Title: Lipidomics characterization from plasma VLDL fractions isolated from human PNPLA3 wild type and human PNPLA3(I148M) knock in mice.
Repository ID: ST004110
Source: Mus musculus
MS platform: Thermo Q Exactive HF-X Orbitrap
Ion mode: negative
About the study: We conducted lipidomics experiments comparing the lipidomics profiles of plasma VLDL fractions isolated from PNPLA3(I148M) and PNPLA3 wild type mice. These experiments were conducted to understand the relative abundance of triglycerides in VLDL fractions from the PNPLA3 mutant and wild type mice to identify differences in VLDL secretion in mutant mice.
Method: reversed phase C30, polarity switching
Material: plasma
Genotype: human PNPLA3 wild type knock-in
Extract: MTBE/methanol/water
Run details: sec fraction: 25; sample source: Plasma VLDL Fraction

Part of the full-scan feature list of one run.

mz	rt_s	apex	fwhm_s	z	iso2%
492.8561	747	2.7e5	17	-	-
460.8921	747	2.1e5	17	-	-
519.9194	747	1.7e5	17	-	-
510.8655	747	1.2e5	6	-	-
434.9811	747	1.2e5	5	-	-
555.8774	747	1.1e5	19	-	-
502.8799	747	8.3e4	5	-	-
438.9497	747	7.6e4	7	-	-
481.4635	747	7.1e4	5	-	-
436.9522	747	6.0e4	10	-	-
316.9482	748	1.8e5	18	-	-
262.9895	748	1.4e5	6	-	-
474.9074	748	1.3e5	17	-	-
424.9338	748	1.1e5	20	-	-
446.9062	748	1.0e5	5	-	-
452.9232	748	9.8e4	9	-	-
778.5526	748	6.9e4	9	-	-
262.0751	749	2.1e5	5	-	-
574.8195	749	1.8e5	18	-	-
602.8529	749	1.1e5	42	-	-
208.0725	750	1.7e5	9	-	-
474.9332	750	1.1e5	25	-	-
294.9537	750	7.6e4	12	-	-
407.1692	750	7.6e4	17	-	-
543.0275	750	7.6e4	13	-	-
507.8758	750	6.8e4	7	-	-
249.0087	750	2.4e5	9	-	-
773.5828	750	1.4e5	11	-	-
620.8644	751	2.8e5	20	-	-
356.9011	751	2.7e5	15	-	-
654.8260	751	1.6e5	19	-	-
350.8676	751	1.2e5	16	-	-
248.7293	751	9.3e4	13	-	-
830.4986	751	9.2e4	5	-	-
570.8907	752	2.8e5	20	-	-
606.8491	752	2.4e5	21	-	-
622.8618	752	2.4e5	67	-	-
604.8518	752	2.2e5	66	-	-
383.1189	752	6.9e4	15	-	-
453.1361	752	6.3e4	5	-	-
536.9295	753	2.0e5	36	-	-
552.9428	753	1.4e5	59	-	-
902.5934	753	7.8e4	4	-	-
568.8921	754	1.7e5	73	-	-
385.1343	754	1.2e5	9	-	-
817.5372	754	1.2e5	5	-	-
610.8436	754	1.0e5	9	-	-
640.8102	754	1.0e5	19	-	-
1031.5302	754	9.5e4	11	-	-
471.9427	754	8.9e4	8	-	-
634.8808	754	8.2e4	18	-	-
341.1083	754	7.6e4	17	-	-
239.1294	754	7.1e4	7	-	-
200.9189	754	6.0e4	13	-	-
793.6303	755	2.0e5	32	-	-
909.5744	755	1.7e5	8	-	-
690.9560	755	1.4e5	47	-	-
590.8983	755	1.2e5	11	-	-
956.5202	755	1.1e5	11	1	-
329.1584	755	8.3e4	29	-	-
826.9799	755	6.6e4	5	-	-
206.6401	756	2.8e5	10	-	-
206.6463	756	1.9e5	11	-	-
206.8911	756	1.3e5	11	-	-
218.0780	756	9.5e4	33	-	-
236.1056	756	8.4e4	13	-	-
273.1204	756	7.0e4	9	-	-
244.1068	756	6.9e4	7	-	-
621.8684	756	6.7e4	15	-	-
362.8759	756	6.3e4	7	-	-
1030.5243	757	1.7e5	11	-	-
206.8970	757	1.1e5	11	-	-
766.5400	758	1.9e5	13	1	-
816.5335	758	1.6e5	9	-	-
794.6344	758	1.0e5	29	-	-
910.5776	758	8.5e4	8	-	-
826.1226	758	7.7e4	7	-	-
507.9007	758	7.4e4	6	-	-
243.1028	758	7.0e4	8	-	-
744.5656	759	1.6e5	8	1	-
245.9889	759	8.4e4	18	-	-
378.9186	759	8.2e4	7	-	-
624.8588	760	1.1e5	41	-	-
540.9238	760	9.9e4	16	-	-
230.0413	760	7.1e4	23	-	-
920.5655	761	1.9e5	10	1	-
358.8992	761	1.6e5	16	-	-
652.8287	761	1.4e5	19	-	-
562.8746	761	1.1e5	10	-	-
331.9732	761	8.5e4	11	-	-
619.8706	761	7.1e4	4	-	-
280.9403	761	7.0e4	5	-	-
249.9639	762	1.4e5	9	-	-
357.0641	762	7.4e4	6	-	-
213.1448	762	6.0e4	7	-	-
238.0076	762	6.0e4	4	-	-
212.9649	763	6.5e4	6	-	-
864.5773	764	1.4e5	10	-	-
296.9819	764	1.2e5	11	-	-
311.1692	764	6.2e4	11	-	-
